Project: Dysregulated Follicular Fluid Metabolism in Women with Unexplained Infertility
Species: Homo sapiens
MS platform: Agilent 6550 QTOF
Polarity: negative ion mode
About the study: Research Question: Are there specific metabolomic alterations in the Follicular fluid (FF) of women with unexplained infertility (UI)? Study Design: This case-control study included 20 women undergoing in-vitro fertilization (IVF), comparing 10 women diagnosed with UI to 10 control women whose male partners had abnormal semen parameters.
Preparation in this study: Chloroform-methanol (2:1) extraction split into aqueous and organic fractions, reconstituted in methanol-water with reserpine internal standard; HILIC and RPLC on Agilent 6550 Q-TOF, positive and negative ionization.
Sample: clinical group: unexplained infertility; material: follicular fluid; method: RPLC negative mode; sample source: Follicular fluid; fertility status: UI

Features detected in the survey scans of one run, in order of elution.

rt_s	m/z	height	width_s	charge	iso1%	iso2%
112	220.8416	1.4e3	55	-	-	-
112	258.8143	1.1e3	51	-	-	-
112	222.8387	9.8e2	57	-	-	-
112	253.8221	8.4e2	32	-	-	-
112	184.9446	7.3e2	15	-	-	-
112	236.9091	5.6e2	16	-	-	-
112	202.8211	5.3e2	15	-	-	-
112	210.9323	5.0e2	13	-	-	-
113	180.9778	7.7e2	10	-	-	-
113	186.8525	7.3e2	13	-	-	-
113	115.9175	5.6e2	60	-	-	-
113	173.8382	4.3e2	24	-	-	-
116	230.9825	6.7e2	32	-	-	-
116	207.0012	4.4e2	13	-	-	-
116	298.9852	3.9e2	12	-	-	-
116	190.8506	3.6e2	14	-	-	-
118	169.0087	9.5e2	41	-	-	-
118	232.9231	8.6e2	14	-	-	-
118	342.9951	3.4e2	14	-	-	-
120	154.9437	1.4e3	10	-	-	-
120	256.8178	1.1e3	38	-	-	-
120	314.8733	5.4e2	22	-	-	-
120	300.9899	5.2e2	29	-	-	-
120	210.9976	2.6e2	14	-	-	-
121	302.0950	2.6e3	14	-	-	-
121	176.8312	1.1e3	46	-	-	-
121	407.9832	7.9e2	10	-	-	-
121	132.9175	5.8e2	72	-	-	-
121	240.9859	4.6e2	13	-	-	-
121	258.7602	4.1e2	18	-	-	-
121	332.9142	4.0e2	11	-	-	-
121	272.9027	3.9e2	25	-	-	-
121	142.9121	3.5e2	10	-	-	-
122	168.0385	1.4e3	16	-	-	-
122	350.0250	9.3e2	10	-	-	-
122	152.9916	6.9e2	23	-	-	-
122	268.9913	4.8e2	10	-	-	-
123	172.9223	1.5e3	81	-	-	-
123	158.9165	8.0e2	88	-	-	-
123	110.9054	7.9e2	68	-	-	-
123	190.8859	5.1e2	14	-	-	-
123	286.9838	4.9e2	25	-	-	-
123	409.9802	4.9e2	10	-	-	-
123	171.0071	3.9e2	15	-	-	-
124	209.8284	6.0e2	27	-	-	-
124	120.9342	4.6e2	82	-	-	-
124	171.0153	3.8e2	20	-	-	-
124	166.9909	3.8e2	10	-	-	-
124	208.9841	3.8e2	11	-	-	-
124	130.9635	3.4e2	23	-	-	-
125	142.9458	7.5e2	66	-	-	-
125	159.8514	5.9e2	14	-	-	-
125	314.8764	5.3e2	13	-	-	-
125	250.8986	4.9e2	45	-	-	-
125	158.9481	4.5e2	33	-	-	-
125	294.9878	3.6e2	20	-	-	-
125	467.9395	3.5e2	9	-	-	-
125	284.9944	3.4e2	18	-	-	-
127	261.8089	7.4e2	47	-	-	-
127	236.8939	6.0e2	26	-	-	-
127	292.9810	4.6e2	17	-	-	-
127	324.9881	3.5e2	23	-	-	-
130	283.2590	1.4e3	106	-	-	-
130	246.9214	7.7e2	48	-	-	-
130	126.8996	6.8e2	29	-	-	-
130	216.9852	5.6e2	10	-	-	-
130	266.7945	5.1e2	19	-	-	-
130	317.8258	4.3e2	30	-	-	-
130	350.9998	4.3e2	12	-	-	-
130	260.9260	4.2e2	33	-	-	-
130	252.9403	4.0e2	19	-	-	-
132	210.9252	6.6e2	5	-	-	-
133	154.9559	1.0e3	28	-	-	-
133	268.9080	6.4e2	59	-	-	-
133	266.9807	5.7e2	45	-	-	-
133	224.9948	4.5e2	12	-	-	-
133	281.2432	4.5e2	31	-	-	-
133	312.9877	4.0e2	10	-	-	-
134	143.8839	1.3e3	76	-	-	-
134	208.9303	1.2e3	49	-	-	-
134	198.9459	1.0e3	17	-	-	-
134	324.9835	4.9e2	15	-	-	-
134	248.9937	4.5e2	6	-	-	-
134	268.9970	4.0e2	16	-	-	-
135	238.8848	3.4e2	15	-	-	-
136	302.9850	4.6e2	21	-	-	-
136	103.9170	4.4e2	38	-	-	-
136	207.0040	4.0e2	7	-	-	-
136	208.8545	3.4e2	6	-	-	-
136	463.0799	3.4e2	15	-	-	-
137	314.8717	5.4e2	12	-	-	-
137	214.9200	5.2e2	6	-	-	-
137	187.0941	4.8e2	14	-	-	-
137	279.2288	3.0e2	17	-	-	-
138	224.9915	5.5e2	9	-	-	-
138	286.8737	4.7e2	10	-	-	-
139	196.8067	3.1e3	210	-	-	-
139	125.0213	6.0e2	27	-	-	-
139	272.9018	5.0e2	21	-	-	-
139	408.8944	4.7e2	8	-	-	-
